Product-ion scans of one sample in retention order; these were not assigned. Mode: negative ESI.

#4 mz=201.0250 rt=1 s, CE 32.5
59.0123: 100 | 157.0348: 9 | 159.0139: 5 | 201.0246: 21

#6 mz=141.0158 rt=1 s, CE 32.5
59.0122: 100

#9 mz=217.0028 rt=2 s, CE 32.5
59.0122: 100 | 100.0338: 3 | 120.8729: 2 | 132.0549: 3 | 150.8888: 2 | 174.9915: 39 | 181.8905: 2 | 217.0030: 27

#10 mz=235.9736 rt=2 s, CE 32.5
59.0123: 100 | 60.0155: 2 | 85.0867: 2 | 91.0285: 4 | 113.1008: 2 | 125.0368: 3 | 191.9832: 9 | 235.9704: 2

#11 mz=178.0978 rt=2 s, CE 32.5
59.0122: 9 | 59.9785: 3 | 60.0244: 3 | 67.0286: 4 | 79.0285: 4 | 82.0387: 3 | 82.9269: 3 | 83.0234: 10 | 85.9596: 3 | 91.0283: 4 | 93.0442: 4 | 106.0396: 8 | 118.0405: 4 | 120.0553: 60 | 167.9073: 5 | 178.0976: 100

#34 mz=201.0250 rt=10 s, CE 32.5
59.0123: 100 | 157.0349: 9 | 159.0137: 3 | 201.0248: 24

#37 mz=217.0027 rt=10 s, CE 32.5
59.0123: 100 | 65.0131: 2 | 107.8845: 2 | 174.9915: 36 | 217.0033: 26

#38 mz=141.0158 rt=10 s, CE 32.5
59.0123: 100

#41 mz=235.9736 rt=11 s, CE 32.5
59.0123: 100 | 60.3163: 13 | 89.8350: 19 | 91.0288: 22 | 91.5652: 65 | 152.6821: 17

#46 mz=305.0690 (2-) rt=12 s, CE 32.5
74.0232: 28 | 86.0231: 10 | 99.0549: 19 | 100.0024: 8 | 128.0339: 84 | 143.0450: 100 | 146.0445: 11 | 153.0655: 8 | 160.0064: 15 | 169.0607: 9 | 175.0172: 8 | 179.0452: 27 | 197.0562: 7 | 210.0876: 21 | 225.0508: 9 | 253.0466: 15 | 254.0784: 22 | 272.0886: 33

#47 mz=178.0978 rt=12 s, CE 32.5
59.0121: 6 | 65.0128: 13 | 83.0235: 10 | 87.0073: 31 | 88.0106: 28 | 106.0394: 11 | 118.9300: 8 | 120.0553: 65 | 130.0213: 10 | 131.8401: 7 | 134.0598: 93 | 178.0976: 100

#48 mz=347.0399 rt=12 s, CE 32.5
78.9574: 100 | 96.9681: 45 | 135.0299: 19 | 138.9788: 2 | 150.9790: 5 | 192.9899: 2 | 211.0008: 7 | 257.0077: 4 | 328.9928: 3 | 347.0394: 21

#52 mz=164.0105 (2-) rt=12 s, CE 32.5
72.0075: 9 | 91.5676: 4 | 147.0439: 28 | 160.9753: 4 | 164.0105: 100 | 174.9788: 12 | 185.9710: 4 | 186.9789: 3 | 189.9786: 3 | 200.9584: 17 | 203.0107: 3 | 212.9584: 3 | 216.9882: 4 | 228.0426: 3 | 228.9895: 11 | 244.0015: 3 | 254.9930: 8 | 269.0097: 4

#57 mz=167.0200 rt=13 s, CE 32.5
69.0078: 2 | 92.9265: 3 | 96.0188: 8 | 97.0027: 2 | 124.0138: 50 | 142.0245: 1 | 167.0199: 100

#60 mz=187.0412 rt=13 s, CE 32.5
71.0123: 2 | 89.0229: 2 | 107.0488: 2 | 110.8977: 1 | 115.0194: 38 | 187.0409: 100

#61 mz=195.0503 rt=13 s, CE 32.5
57.0330: 2 | 59.0123: 11 | 71.0122: 5 | 72.9916: 3 | 75.0072: 63 | 85.0279: 4 | 87.0072: 9 | 89.0228: 7 | 96.9683: 1 | 99.0072: 9 | 101.0229: 2 | 105.0179: 3 | 129.0180: 23 | 135.0298: 1 | 141.0181: 1 | 159.0289: 3 | 177.0395: 14 | 195.0502: 100

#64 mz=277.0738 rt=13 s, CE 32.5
59.0123: 5 | 71.0123: 8 | 85.0088: 2 | 85.0279: 2 | 89.0229: 22 | 92.9263: 2 | 96.9681: 6 | 101.0228: 3 | 113.0230: 6 | 115.0194: 30 | 131.0335: 2 | 149.0444: 5 | 157.0302: 54 | 187.0410: 66 | 199.0412: 2 | 217.0518: 19 | 241.0933: 3 | 277.0736: 100

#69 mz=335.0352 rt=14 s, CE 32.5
89.0229: 11 | 92.9265: 7 | 94.9236: 6 | 103.0021: 6 | 108.9005: 54 | 110.8977: 100 | 112.8949: 17 | 112.9865: 9 | 115.0193: 9 | 140.0192: 5 | 145.0131: 7 | 167.0200: 18 | 209.0413: 6 | 227.0519: 9 | 243.0313: 6 | 289.0286: 15 | 303.0521: 4 | 335.0348: 33

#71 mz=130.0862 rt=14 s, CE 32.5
88.0388: 10 | 130.0859: 100

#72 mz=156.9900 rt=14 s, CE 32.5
59.0122: 100

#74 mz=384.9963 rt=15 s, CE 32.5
78.9574: 100 | 89.0228: 4 | 92.9266: 4 | 94.9237: 3 | 96.9683: 3 | 108.9004: 3 | 110.8976: 2 | 112.8952: 3 | 116.9707: 2 | 132.9451: 2 | 135.0299: 46 | 138.9790: 3 | 192.9902: 6 | 210.9999: 7 | 267.0732: 33 | 384.9967: 21

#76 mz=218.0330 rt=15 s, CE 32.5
68.0291: 12 | 89.0229: 100 | 90.0261: 83 | 104.0331: 11 | 107.0488: 21 | 110.1146: 12 | 118.0500: 29 | 127.1043: 13 | 136.0338: 28

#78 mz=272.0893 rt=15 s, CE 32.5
74.0233: 21 | 79.9081: 13 | 103.0387: 25 | 108.9610: 16 | 112.1149: 13 | 116.0706: 18 | 117.0543: 100 | 124.0065: 18 | 128.0336: 34 | 128.8916: 14 | 130.0861: 24 | 131.0812: 41 | 143.0449: 61 | 145.0611: 20 | 148.0423: 18 | 174.0293: 21 | 190.8793: 13

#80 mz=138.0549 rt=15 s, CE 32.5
54.8979: 5 | 78.9575: 6 | 79.9559: 8 | 100.9324: 5 | 106.9700: 5 | 123.0310: 77 | 138.0547: 100

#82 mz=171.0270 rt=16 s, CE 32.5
78.9574: 4 | 89.0229: 100 | 96.9681: 9

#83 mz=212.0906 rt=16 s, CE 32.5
59.0122: 2 | 88.0388: 9 | 114.0546: 6 | 130.0608: 3 | 130.0860: 100

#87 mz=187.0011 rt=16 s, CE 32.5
89.0229: 100 | 107.0488: 3

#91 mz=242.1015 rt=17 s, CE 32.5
59.0123: 50 | 59.0148: 8 | 78.9573: 16 | 89.0229: 100 | 105.0832: 9 | 130.0856: 13 | 144.1015: 16 | 168.0269: 20 | 168.0417: 13

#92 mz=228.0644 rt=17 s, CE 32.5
59.0123: 2 | 88.0388: 8 | 130.0608: 2 | 130.0859: 100

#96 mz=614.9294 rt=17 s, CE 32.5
59.0122: 34 | 141.0156: 100 | 156.9899: 5 | 223.0193: 9

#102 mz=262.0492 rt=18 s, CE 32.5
69.0366: 3 | 70.9374: 3 | 72.0076: 8 | 142.0079: 4 | 147.0440: 27 | 154.0911: 3 | 164.0706: 100 | 180.0655: 5 | 202.0482: 5

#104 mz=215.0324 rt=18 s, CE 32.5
59.0123: 20 | 101.9797: 6 | 108.9708: 7 | 116.9272: 10 | 116.9711: 83 | 117.0544: 100 | 117.0736: 28 | 160.9204: 7

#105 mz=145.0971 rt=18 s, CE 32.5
58.0280: 2 | 59.0121: 5 | 74.0232: 4 | 84.0439: 7 | 97.0755: 2 | 99.0801: 4 | 101.0703: 4 | 102.0544: 4 | 109.0391: 8 | 118.0283: 2 | 118.0397: 5 | 125.0341: 4 | 127.0500: 24 | 128.0340: 18 | 145.0969: 100

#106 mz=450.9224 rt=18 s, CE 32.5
59.0123: 100 | 156.9897: 73

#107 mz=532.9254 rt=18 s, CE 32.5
59.0122: 57 | 141.0156: 100 | 156.9897: 20 | 238.9939: 2

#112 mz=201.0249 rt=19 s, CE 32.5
59.0123: 100 | 78.9573: 4 | 103.0387: 4 | 157.0345: 8 | 159.0138: 4 | 201.0246: 20

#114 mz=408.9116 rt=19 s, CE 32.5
59.0123: 100 | 91.0445: 2 | 131.0813: 3 | 156.9897: 49 | 253.9385: 2

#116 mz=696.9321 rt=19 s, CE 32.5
59.0122: 31 | 77.1073: 4 | 124.8935: 4 | 132.9447: 7 | 141.0157: 100 | 156.9900: 5 | 223.0191: 11 | 426.1682: 6 | 439.9339: 5 | 498.0924: 5

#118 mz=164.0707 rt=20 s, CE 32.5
69.9051: 6 | 72.0076: 34 | 83.0238: 8 | 106.0395: 18 | 109.1507: 6 | 111.0547: 7 | 120.0554: 11 | 121.0269: 15 | 130.0836: 7 | 131.1108: 6 | 147.0440: 100 | 164.0705: 65

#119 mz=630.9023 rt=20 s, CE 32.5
59.0123: 49 | 116.9710: 2 | 141.0156: 100 | 156.9897: 31 | 238.9108: 3 | 238.9937: 6

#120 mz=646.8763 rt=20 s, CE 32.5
59.0122: 63 | 116.9710: 5 | 156.9897: 100 | 254.8848: 4 | 254.9681: 3

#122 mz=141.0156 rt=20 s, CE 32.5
59.0122: 100

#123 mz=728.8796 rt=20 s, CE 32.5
58.9329: 3 | 59.0123: 47 | 141.0157: 100 | 156.9898: 40 | 238.9107: 5 | 238.9935: 9 | 329.9853: 3 | 371.2821: 3 | 384.8697: 3

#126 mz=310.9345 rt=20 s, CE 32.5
59.0123: 100 | 83.9480: 5 | 156.9897: 15 | 260.0218: 6

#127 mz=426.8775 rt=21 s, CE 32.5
54.9924: 4 | 56.0720: 4 | 59.0123: 32 | 132.9451: 100 | 138.9526: 4 | 156.9900: 15

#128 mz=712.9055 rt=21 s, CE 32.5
54.0411: 4 | 56.9308: 3 | 59.0122: 34 | 61.9837: 3 | 95.9433: 4 | 105.9855: 4 | 141.0157: 100 | 156.9905: 6 | 223.0190: 11 | 350.9420: 4 | 468.3688: 5 | 660.1320: 5

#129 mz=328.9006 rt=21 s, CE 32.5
50.9989: 5 | 59.0122: 60 | 77.9651: 7 | 89.8893: 7 | 98.8715: 7 | 132.9450: 100 | 171.1020: 19 | 207.7857: 9 | 214.0034: 9 | 278.2106: 8 | 301.0354: 12 | 311.0208: 13 | 318.2588: 8

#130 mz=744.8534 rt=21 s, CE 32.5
59.0123: 56 | 156.9897: 100 | 254.9668: 7 | 345.7417: 8 | 510.0705: 7

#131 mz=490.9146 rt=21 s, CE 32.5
59.0123: 100 | 121.9439: 8 | 141.0155: 62 | 156.9895: 58 | 375.4634: 9 | 480.6509: 12

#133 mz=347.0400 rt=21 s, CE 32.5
67.9186: 3 | 72.0275: 3 | 78.9575: 100 | 96.9680: 45 | 135.0298: 21 | 150.9793: 4 | 186.9030: 4 | 211.0007: 7 | 232.1037: 3 | 347.0390: 24

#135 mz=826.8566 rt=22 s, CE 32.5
59.0122: 66 | 66.0057: 17 | 141.0155: 100 | 156.9896: 67 | 226.1312: 18 | 307.6950: 20

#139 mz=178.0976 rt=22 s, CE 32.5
65.0128: 13 | 79.0283: 7 | 83.0234: 7 | 92.0238: 7 | 96.9682: 10 | 106.0395: 15 | 119.0466: 7 | 120.0554: 53 | 178.0978: 100

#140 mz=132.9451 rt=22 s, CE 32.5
59.0122: 100 | 64.0177: 13 | 65.0129: 10 | 71.0122: 13 | 88.8897: 9 | 91.0286: 31 | 106.0282: 19 | 106.0396: 27 | 115.0022: 24 | 125.9433: 9

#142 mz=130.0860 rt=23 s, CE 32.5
59.0122: 1 | 65.0129: 1 | 88.0387: 2 | 130.0860: 100

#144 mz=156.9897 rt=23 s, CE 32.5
59.0123: 100

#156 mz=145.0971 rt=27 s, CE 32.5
59.0123: 3 | 83.0485: 2 | 87.0073: 3 | 99.0797: 3 | 118.0395: 6 | 127.0498: 6 | 128.0341: 3 | 145.0969: 100

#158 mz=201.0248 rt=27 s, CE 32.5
59.0122: 100 | 89.0229: 2 | 157.0347: 9 | 159.0141: 3 | 201.0247: 23

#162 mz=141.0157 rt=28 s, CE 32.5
59.0122: 100

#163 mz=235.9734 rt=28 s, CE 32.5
59.0122: 100 | 60.0155: 3 | 90.0808: 3 | 191.9821: 7

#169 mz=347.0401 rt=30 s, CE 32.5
55.9988: 4 | 78.9574: 100 | 84.9671: 4 | 96.9681: 44 | 117.9288: 6 | 135.0297: 12 | 150.9790: 5 | 336.6751: 6 | 347.0398: 19

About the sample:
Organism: Homo sapiens
Mass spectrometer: Thermo Q Exactive Orbitrap
Method: reversed-phase C18, negative mode
Material: whole blood
Clinical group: maple syrup urine disease
Extract: methanol
This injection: chromatography: Reversed phase; Phenomenex Kinetex C18 (30 x 2.1mm,1.7um); disease state: MSUD
Dataset: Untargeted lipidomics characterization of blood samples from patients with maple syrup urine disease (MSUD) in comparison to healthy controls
